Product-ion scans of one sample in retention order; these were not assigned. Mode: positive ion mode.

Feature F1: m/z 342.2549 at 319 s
159.0688:999 172.0805:776 188.0715:542 324.2348:527 175.0639:357 200.1094:310 162.0596:282 160.0714:276 186.0917:240 228.1455:237

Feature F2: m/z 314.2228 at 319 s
175.0643:999 170.0970:617 188.0733:588 186.0579:562 185.0834:221 245.1055:221 147.0642:213 174.0567:198 296.1964:198 228.1070:138

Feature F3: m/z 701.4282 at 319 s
315.1084:999 409.3007:733 211.1354:390 503.2516:250 555.3546:226 316.1180:167 379.1748:160 410.3022:150 461.7651:140 556.3614:120

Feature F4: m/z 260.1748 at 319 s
175.0658:999 147.0697:327 188.0691:279 176.0726:225 159.0710:181 186.0575:172 148.0764:155 119.0773:150 118.0708:146 160.0775:146

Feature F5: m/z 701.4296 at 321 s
409.2926:999 315.1064:590 555.3519:319 503.2471:245 410.2980:236 211.1273:154 531.2884:114 357.1867:101 532.2706:76 333.1184:75

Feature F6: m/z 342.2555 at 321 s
188.0756:999 324.2271:904 200.1034:810 172.0808:736 159.0700:599 176.0694:578 175.0648:463 184.0726:379 230.1248:347 174.0564:336

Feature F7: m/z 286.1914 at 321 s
186.0585:999 175.0666:499 188.0725:215 130.0664:174 284.3307:147 174.0557:118 187.0577:115 162.0592:108 176.0701:99 147.0718:91

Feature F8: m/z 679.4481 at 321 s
153.1305:999 181.1609:999 199.1707:927 171.1402:664 163.1510:535 135.1185:471 239.0947:241 153.0563:175 275.1167:171 293.1239:145

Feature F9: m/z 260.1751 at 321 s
175.0632:999 186.0542:472 147.0654:345 187.0569:315 176.0779:272 188.0735:242 159.0786:236 214.1266:230 149.0678:170 189.0799:133

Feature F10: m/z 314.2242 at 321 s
175.0670:999 146.0611:462 188.0706:306 174.0785:277 312.2282:264 212.0794:231 176.0628:189 186.0604:181 120.0458:143 147.0694:138

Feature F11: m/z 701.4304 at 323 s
409.2946:999 315.1069:957 503.2469:523 555.3492:439 316.1113:272 211.1360:259 504.2507:182 410.2956:154 333.1205:113 357.1988:104

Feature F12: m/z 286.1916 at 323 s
175.0651:999 186.0589:958 188.0745:391 200.0748:274 202.0834:272 146.0586:259 174.0543:252 284.3317:201 176.0724:194 147.0696:184

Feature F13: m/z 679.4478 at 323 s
181.1584:999 153.1293:961 199.1712:559 163.1516:469 171.1403:358 135.1199:338 200.1721:337 275.1169:240 129.0578:170 172.1451:161

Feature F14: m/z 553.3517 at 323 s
357.1963:999 407.2769:585 211.1324:528 482.9050:146 408.2755:140 358.1906:130 409.2831:105 229.1490:98 212.1310:87 281.1240:85

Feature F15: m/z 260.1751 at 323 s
175.0641:999 188.0699:371 146.0586:142 147.0696:113 162.0595:99 133.0570:96 173.0824:96 118.0638:93 137.0946:93 186.0623:89

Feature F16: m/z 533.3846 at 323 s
153.1299:999 171.1407:572 179.1425:299 181.1608:288 137.1348:229 135.1198:213 163.1487:187 85.0294:106 97.0719:101 134.8498:95

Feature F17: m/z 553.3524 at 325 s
407.2822:999 357.1914:668 211.1329:577 169.0473:334 408.2805:237 358.1940:199 409.2889:181 187.0623:106 307.1511:99 383.2131:97

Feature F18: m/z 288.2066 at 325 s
175.0661:999 186.0582:884 286.1845:871 188.0727:441 146.0645:217 176.0682:159 159.0728:137 189.0759:124 158.0564:102 147.0733:100

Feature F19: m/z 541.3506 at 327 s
395.2779:999 357.1907:319 396.2741:225 211.1341:218 371.2048:218 225.1449:211 424.8238:190 358.1976:161 284.1699:154 390.2906:150

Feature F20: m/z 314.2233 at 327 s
175.0664:999 186.0594:711 146.0630:511 176.0680:429 147.0655:370 172.0778:303 201.0682:259 260.1517:259 188.0735:252 202.0909:244

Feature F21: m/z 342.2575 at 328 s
340.2614:999 186.0909:599 199.1025:347 228.0975:347 175.0604:339 189.0717:330 141.0564:278 258.1404:252 172.1028:243 196.0827:217

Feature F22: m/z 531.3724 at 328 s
153.1286:999 137.1345:449 179.1487:444 171.1407:416 161.1305:394 181.1621:277 163.1474:264 95.0914:232 155.1401:225 135.1259:178

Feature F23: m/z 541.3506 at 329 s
357.1915:999 395.2763:984 211.1326:963 371.2033:595 225.1463:529 442.3040:257 287.1714:250 391.1599:250 284.1546:242 512.2517:242

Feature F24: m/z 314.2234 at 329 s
175.0675:999 188.0747:700 146.0641:496 189.0943:299 174.0568:291 199.0665:260 186.0554:236 210.0795:236 201.0772:212 184.0789:205

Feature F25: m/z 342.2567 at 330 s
176.0642:999 214.0806:832 172.0759:787 183.0717:787 186.0561:726 198.0873:651 162.0597:605 175.0599:590 130.0664:560 286.1892:530

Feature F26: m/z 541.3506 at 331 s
395.2756:999 357.1870:512 371.2054:315 211.1315:225 169.0474:197 497.2787:190 411.1996:170 225.1507:159 128.9859:145 260.1782:128

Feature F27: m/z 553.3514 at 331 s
357.1905:999 407.2796:997 211.1320:804 408.2815:312 409.2966:210 286.1785:156 543.8154:133 187.0632:128 237.1417:114 83.0254:112

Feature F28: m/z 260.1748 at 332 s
175.0629:999 147.0714:644 188.0758:446 176.0754:413 133.0572:272 187.0574:272 199.0755:272 146.0666:248 159.0673:239 186.0641:173

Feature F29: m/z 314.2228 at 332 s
175.0646:999 174.0569:619 159.0711:595 188.0772:571 146.0650:464 186.0526:452 200.0711:452 260.0592:392 158.0517:381 202.0909:369

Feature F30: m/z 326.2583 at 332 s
159.0711:999 184.0764:730 172.0715:371 185.0841:234 146.0292:207 168.0730:164 247.2176:160 198.0984:140 210.1073:117 241.0820:117

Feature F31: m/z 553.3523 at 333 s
357.1905:999 407.2794:846 211.1324:787 408.2812:218 358.1981:214 187.0579:131 409.2939:106 203.0245:60 203.0985:58 239.1625:54

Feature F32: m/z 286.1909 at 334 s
175.0656:999 188.0728:696 186.0603:687 146.0602:306 147.0691:236 284.3356:221 176.0654:215 189.0724:197 160.0739:148 187.0624:148

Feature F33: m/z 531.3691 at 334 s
153.1314:999 171.1418:498 161.1364:427 179.1434:328 135.1200:294 137.1337:252 181.1621:186 163.1508:178 199.1766:142 154.1314:131

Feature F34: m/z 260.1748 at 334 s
175.0643:999 159.0703:751 188.0793:451 186.0625:413 258.1717:368 147.0741:316 146.0669:286 133.0575:240 189.0948:188 214.1371:188

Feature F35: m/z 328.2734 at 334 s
326.2527:999 159.0722:573 185.0886:228 184.0788:206 172.0781:153 225.1138:89 325.2364:86 221.1051:84 227.1844:74 186.0952:72

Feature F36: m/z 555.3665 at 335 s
553.3413:999 211.1353:749 409.2944:680 357.1918:567 407.2816:352 169.0458:277 385.2215:188 212.1364:119 408.2779:117 187.0654:112

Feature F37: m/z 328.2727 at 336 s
326.2532:999 172.0780:412 159.0703:395 185.0868:284 184.0737:205 198.0970:145 180.0509:138 175.0773:104 178.0326:99 186.0890:91

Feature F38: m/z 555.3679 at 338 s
409.2956:999 357.1928:692 211.1316:503 385.2210:375 410.2988:309 239.1630:267 407.2761:173 313.0978:168 169.0456:146 212.1362:114

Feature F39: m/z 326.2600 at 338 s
184.0809:999 159.0715:829 185.0868:742 172.0765:490 198.0937:412 168.0878:339 186.0914:234 189.0773:224 249.1362:220 255.1182:183

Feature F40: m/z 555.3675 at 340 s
409.2928:999 357.1931:540 211.1334:393 385.2214:265 239.1648:218 410.2980:176 169.0504:107 212.1385:88 553.3338:78 213.1400:70

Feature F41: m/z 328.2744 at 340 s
326.2531:999 159.0688:661 185.0855:313 172.0703:283 255.1339:214 209.0867:184 217.0854:179 175.1353:159 142.0653:149 147.0623:149

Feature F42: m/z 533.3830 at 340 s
153.1318:999 163.1510:873 199.1736:756 181.1599:738 171.1404:489 135.1192:194 107.0907:192 182.1615:170 154.1349:158 164.1540:158

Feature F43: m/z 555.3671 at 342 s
409.2917:999 357.1909:865 211.1326:388 385.2251:256 187.0584:203 358.1977:182 410.2954:179 239.1623:167 209.0945:82 227.1268:76

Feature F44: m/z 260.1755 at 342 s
175.0706:999 159.0699:785 188.0730:416 176.0731:295 245.1777:255 200.1026:235 240.1432:201 91.0517:181 161.0473:181 189.0859:174

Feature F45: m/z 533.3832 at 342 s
153.1305:999 181.1610:926 171.1432:671 163.1503:656 199.1723:280 83.0883:205 135.1194:202 97.1028:148 107.0917:111 182.1592:101

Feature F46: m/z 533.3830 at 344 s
181.1607:999 163.1506:908 153.1294:810 171.1423:510 199.1718:422 135.1197:300 154.1315:162 182.1677:146 111.0882:118 107.0831:113

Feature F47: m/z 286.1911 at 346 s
186.0569:999 175.0635:524 188.0743:274 147.0684:242 146.0624:236 201.0776:215 187.0573:156 106.0704:124 200.0745:121 176.0757:97

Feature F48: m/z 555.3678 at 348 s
409.2951:999 211.1328:668 357.1919:659 385.2223:298 410.3001:173 239.1656:152 358.1900:141 169.0447:80 187.0587:54 240.1650:48

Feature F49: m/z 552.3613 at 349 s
409.2937:999 357.1893:680 385.2204:451 211.1312:359 239.1618:224 169.0477:186 163.1492:173 410.2880:122 135.1233:99 535.3363:97

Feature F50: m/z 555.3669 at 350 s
357.1849:999 409.3006:638 211.1340:481 212.1362:206 385.2220:203 410.3048:200 239.1626:179 187.0622:150 159.0714:128 286.1899:123

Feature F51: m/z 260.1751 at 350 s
175.0640:999 176.0692:517 162.0519:373 188.0793:373 174.0573:361 186.0852:325 159.0875:289 163.0597:289 147.0624:277 189.0860:277

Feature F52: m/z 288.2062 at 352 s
175.0665:999 186.0583:569 286.1832:565 188.0708:241 147.0724:175 198.0898:114 174.0545:100 200.0784:94 222.1109:93 202.0834:89

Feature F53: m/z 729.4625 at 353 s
315.1098:999 437.3276:701 583.3853:325 239.1655:294 531.2775:216 438.3292:162 395.2738:82 333.1225:80 396.2836:80 169.0395:65

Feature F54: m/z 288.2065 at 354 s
186.0554:999 175.0658:971 286.1829:896 147.0687:451 188.0732:276 172.0799:252 146.0592:227 184.0785:183 189.0811:183 187.0662:138

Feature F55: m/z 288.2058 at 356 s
175.0650:999 286.1814:552 186.0568:352 188.0762:188 202.0846:124 146.0637:103 189.0834:103 119.0704:99 187.0604:91 176.0762:77

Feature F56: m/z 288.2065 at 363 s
286.1822:999 175.0638:530 186.0600:381 147.0707:221 188.0746:219 176.0678:139 202.1003:133 159.0682:117 185.0926:102 146.0654:86

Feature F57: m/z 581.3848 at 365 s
435.3095:999 239.1678:594 436.3117:494 385.2276:400 169.0478:258 298.2084:210 386.2271:210 240.1699:200 563.3740:200 170.0605:195

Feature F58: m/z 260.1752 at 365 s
175.0660:999 159.0714:502 146.0669:239 258.1921:164 147.0779:122 176.0687:122 186.0565:113 162.0763:103

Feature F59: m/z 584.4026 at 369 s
581.3676:999 239.1655:702 437.3161:688 435.3129:580 439.2125:580 212.0706:500 563.3458:500 221.1519:486 130.1177:446 203.1161:446

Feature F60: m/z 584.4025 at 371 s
239.1653:999 437.3326:489 144.0779:310 313.1255:310 188.1049:296 286.2536:296 385.2209:296 187.0604:255 69.0766:227 133.0938:220

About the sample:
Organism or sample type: Pseudomonas aeruginosa
Instrument: microTOF LC
Preparation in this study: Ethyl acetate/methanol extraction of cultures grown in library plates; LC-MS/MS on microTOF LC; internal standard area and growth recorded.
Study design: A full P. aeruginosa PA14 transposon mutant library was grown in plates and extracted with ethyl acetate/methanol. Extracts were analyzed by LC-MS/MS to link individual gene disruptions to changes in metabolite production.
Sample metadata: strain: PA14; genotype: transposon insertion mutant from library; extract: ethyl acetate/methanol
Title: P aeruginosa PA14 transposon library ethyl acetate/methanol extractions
